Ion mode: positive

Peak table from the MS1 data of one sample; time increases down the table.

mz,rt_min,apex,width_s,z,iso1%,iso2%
171.997,4.99,1.1e1,7,-,-,-
147.964,4.99,3.0e0,3,-,-,-
100.507,5.00,1.4e1,9,-,-,-
169.977,5.00,1.4e1,6,-,-,-
114.971,5.00,1.2e1,14,-,-,-
143.961,5.00,1.0e1,7,-,-,-
183.197,5.00,8.1e0,5,-,-,-
671.189,5.01,2.5e1,4,-,-,-
112.013,5.01,2.0e1,7,-,-,-
738.096,5.02,1.5e1,3,-,-,-
534.208,5.02,5.1e0,5,-,-,-
131.964,5.04,4.1e0,5,-,-,-
158.002,5.05,2.0e1,8,-,-,-
559.159,5.06,1.0e1,5,-,-,-
112.018,5.07,1.6e1,6,-,-,-
102.027,5.07,6.9e0,7,-,-,-
112.962,5.09,1.4e1,4,-,-,-
112.956,5.10,1.3e1,10,-,-,-
100.011,5.10,6.1e0,3,-,-,-
627.164,5.11,1.8e1,3,-,-,-
130.011,5.12,1.1e1,6,-,-,-
113.021,5.12,3.0e0,5,-,-,-
317.025,5.12,3.6e1,4,-,-,-
378.235,5.12,1.0e1,5,-,-,-
111.519,5.14,1.1e1,10,-,-,-
102.503,5.14,3.0e0,5,-,-,-
100.507,5.15,1.4e1,9,-,-,-
838.742,5.15,7.1e0,5,-,-,-
145.928,5.16,1.7e1,4,-,-,-
143.954,5.16,1.1e1,3,-,-,-
838.388,5.17,4.1e0,5,-,-,-
275.889,5.17,4.1e0,6,-,-,-
773.204,5.18,2.6e1,6,-,-,-
112.959,5.18,1.7e1,4,-,-,-
169.978,5.18,1.4e1,5,-,-,-
799.152,5.18,3.3e1,3,-,-,-
434.108,5.19,3.6e1,4,-,-,-
143.050,5.21,8.1e0,4,-,-,-
115.969,5.22,1.4e1,5,-,-,-
743.243,5.22,8.1e0,4,-,-,-
115.964,5.23,1.3e1,5,-,-,-
157.997,5.23,1.3e1,8,-,-,-
182.960,5.23,9.7e0,4,-,-,-
114.970,5.29,1.1e1,5,-,-,-
354.090,5.29,2.2e1,3,-,-,-
526.132,5.29,1.1e1,5,-,-,-
426.019,5.31,1.0e1,4,-,-,-
507.115,5.34,3.6e1,3,-,-,-
145.935,5.34,2.0e1,6,-,-,-
158.000,5.36,2.5e1,5,-,-,-
182.987,5.36,1.2e1,4,-,-,-
149.132,5.36,5.1e0,3,-,-,-
102.030,5.38,5.1e0,6,-,-,-
241.885,5.39,1.0e1,2,-,-,-
115.968,5.40,1.2e1,3,-,-,-
182.973,5.40,1.3e1,7,-,-,-
110.018,5.41,1.8e1,10,-,-,-
208.945,5.41,6.7e0,6,-,-,-
520.238,5.42,2.4e1,7,-,-,-
102.010,5.42,9.1e0,6,-,-,-
111.985,5.43,2.2e1,5,-,-,-
145.927,5.43,1.8e1,3,-,-,-
156.967,5.44,1.8e1,5,-,-,-
112.962,5.45,1.4e1,4,-,-,-
102.129,5.45,2.0e0,4,-,-,-
685.169,5.46,1.9e1,6,-,-,-
741.200,5.46,7.1e0,3,-,-,-
127.967,5.46,5.1e0,3,-,-,-
463.124,5.48,1.0e1,4,-,-,-
169.980,5.49,1.9e1,7,-,-,-
199.981,5.49,9.1e0,2,-,-,-
595.152,5.49,3.0e0,3,-,-,-
745.204,5.51,3.1e1,4,-,-,-
114.970,5.51,1.2e1,7,-,-,-
159.965,5.51,1.2e1,5,-,-,-
331.081,5.51,2.7e1,3,-,-,-
517.163,5.52,7.1e0,4,-,-,-
130.004,5.53,1.1e1,5,-,-,-
111.519,5.53,8.7e0,8,-,-,-
112.517,5.53,5.1e0,9,-,-,-
142.960,5.53,4.1e0,9,-,-,-
714.191,5.54,2.3e1,3,-,-,-
671.184,5.54,1.3e1,5,-,-,-
115.964,5.55,1.4e1,7,-,-,-
110.018,5.56,2.0e1,15,-,-,-
158.006,5.56,1.5e1,2,-,-,-
156.969,5.56,1.2e1,4,-,-,-
139.982,5.59,8.3e0,3,-,-,-
114.077,5.59,5.1e0,4,-,-,-
145.929,5.60,1.5e1,3,-,-,-
719.209,5.64,3.7e1,3,1,59,-
149.949,5.65,9.7e0,5,-,-,-
130.009,5.66,7.1e0,6,-,-,-
102.013,5.67,1.3e1,9,-,-,-
115.968,5.67,1.7e1,5,-,-,-
139.989,5.67,1.0e1,5,-,-,-
114.968,5.69,1.6e1,3,-,-,-
303.872,5.69,8.1e0,4,-,-,-
567.157,5.70,3.1e1,4,-,-,-
100.507,5.70,1.7e1,9,-,-,-
111.984,5.71,2.0e1,11,-,-,-
692.195,5.71,1.0e1,2,-,-,-
112.516,5.71,7.1e0,3,-,-,-
184.977,5.72,1.0e1,4,-,-,-
154.984,5.72,1.8e1,5,-,-,-
580.138,5.72,1.2e1,4,-,-,-
112.014,5.73,2.2e1,8,-,-,-
145.936,5.73,1.4e1,6,-,-,-
156.968,5.74,2.1e1,5,-,-,-
140.998,5.74,5.0e0,8,-,-,-
158.004,5.75,1.9e1,9,-,-,-
149.953,5.75,8.1e0,5,-,-,-
149.022,5.75,4.1e0,5,-,-,-
680.211,5.76,3.0e0,4,-,-,-
451.246,5.78,1.0e1,4,-,-,-
124.951,5.78,4.1e0,4,-,-,-
579.137,5.79,3.2e1,7,-,-,-
580.127,5.80,1.0e1,5,-,-,-
159.966,5.81,1.4e1,5,-,-,-
102.026,5.81,1.3e1,4,-,-,-
156.964,5.81,1.0e1,6,-,-,-
112.018,5.83,2.6e1,10,-,-,-
182.985,5.84,1.5e1,4,-,-,-
169.980,5.85,1.6e1,8,-,-,-
130.010,5.85,1.5e1,4,-,-,-
143.954,5.85,9.7e0,5,-,-,-
110.018,5.87,1.9e1,4,-,-,-
275.882,5.89,5.1e0,4,-,-,-
114.970,5.89,1.1e1,6,-,-,-
775.190,5.89,1.0e1,4,-,-,-
139.037,5.90,2.6e1,4,-,-,-
158.002,5.92,2.0e1,21,-,-,-
689.214,5.93,1.5e1,4,-,-,-
126.954,5.93,9.1e0,2,-,-,-
112.018,5.95,2.5e1,5,-,-,-
115.964,5.95,1.7e1,11,-,-,-
165.976,5.95,4.1e0,7,-,-,-
110.016,5.96,2.2e1,21,-,-,-
159.963,5.96,1.1e1,5,-,-,-
111.520,5.97,7.1e0,8,-,-,-
1705.331,5.98,6.2e0,4,-,-,-
182.967,5.99,8.8e0,4,-,-,-
121.964,6.00,3.0e0,4,-,-,-
102.010,6.00,8.1e0,6,-,-,-
236.935,6.02,1.1e1,6,-,-,-
100.505,6.03,1.5e1,9,-,-,-
112.959,6.04,1.2e1,8,-,-,-
775.215,6.07,1.7e1,6,-,-,-
112.516,6.08,8.1e0,8,-,-,-
142.986,6.09,5.1e0,5,-,-,-
171.993,6.11,1.9e1,4,-,-,-
629.124,6.11,1.5e1,3,-,-,-
759.253,6.12,3.0e0,4,-,-,-
110.019,6.13,1.7e1,7,-,-,-
117.934,6.13,7.2e0,6,-,-,-
129.960,6.13,5.1e0,2,-,-,-
258.886,6.14,9.6e0,4,-,-,-
112.956,6.16,1.2e1,3,-,-,-
102.090,6.16,4.1e0,4,-,-,-
184.985,6.17,1.0e1,5,-,-,-
158.010,6.19,1.9e1,3,-,-,-
102.011,6.19,8.8e0,4,-,-,-
451.150,6.19,6.1e0,3,-,-,-
187.958,6.20,6.1e0,6,-,-,-
331.098,6.20,5.7e0,2,-,-,-
111.979,6.21,2.0e1,6,-,-,-
112.512,6.21,5.1e0,7,-,-,-
177.056,6.21,2.0e0,5,-,-,-
771.707,6.21,2.0e0,4,-,-,-
128.029,6.22,3.0e0,3,-,-,-
115.077,6.22,6.9e0,5,-,-,-
1628.554,6.22,2.0e0,4,-,-,-
171.994,6.23,1.4e1,5,-,-,-
114.969,6.23,1.3e1,5,-,-,-
227.027,6.23,1.1e1,4,-,-,-
130.004,6.24,1.1e1,4,-,-,-
303.892,6.24,1.0e1,4,-,-,-
171.157,6.24,5.1e0,3,-,-,-
224.002,6.24,5.1e0,5,-,-,-
313.887,6.24,3.0e0,3,-,-,-
697.693,6.24,2.0e0,4,-,-,-
140.993,6.25,6.9e0,8,-,-,-
111.515,6.26,8.1e0,6,-,-,-
593.293,6.26,2.0e0,3,-,-,-
287.056,6.27,2.6e1,3,-,-,-
316.159,6.27,1.1e1,4,-,-,-
109.019,6.27,4.1e0,4,-,-,-
689.203,6.27,3.0e1,5,-,-,-
169.976,6.27,1.9e1,7,-,-,-
149.953,6.27,8.6e0,6,-,-,-
801.256,6.27,5.1e0,3,-,-,-
102.126,6.27,3.0e0,3,-,-,-
102.090,6.27,2.0e0,3,-,-,-
139.985,6.28,1.2e1,4,-,-,-
180.152,6.28,2.0e0,4,-,-,-
156.965,6.29,1.6e1,4,-,-,-
131.976,6.29,5.5e0,3,-,-,-
714.299,6.30,1.3e1,6,-,-,-
493.129,6.30,6.1e0,5,-,-,-
179.141,6.31,1.2e1,4,-,-,-
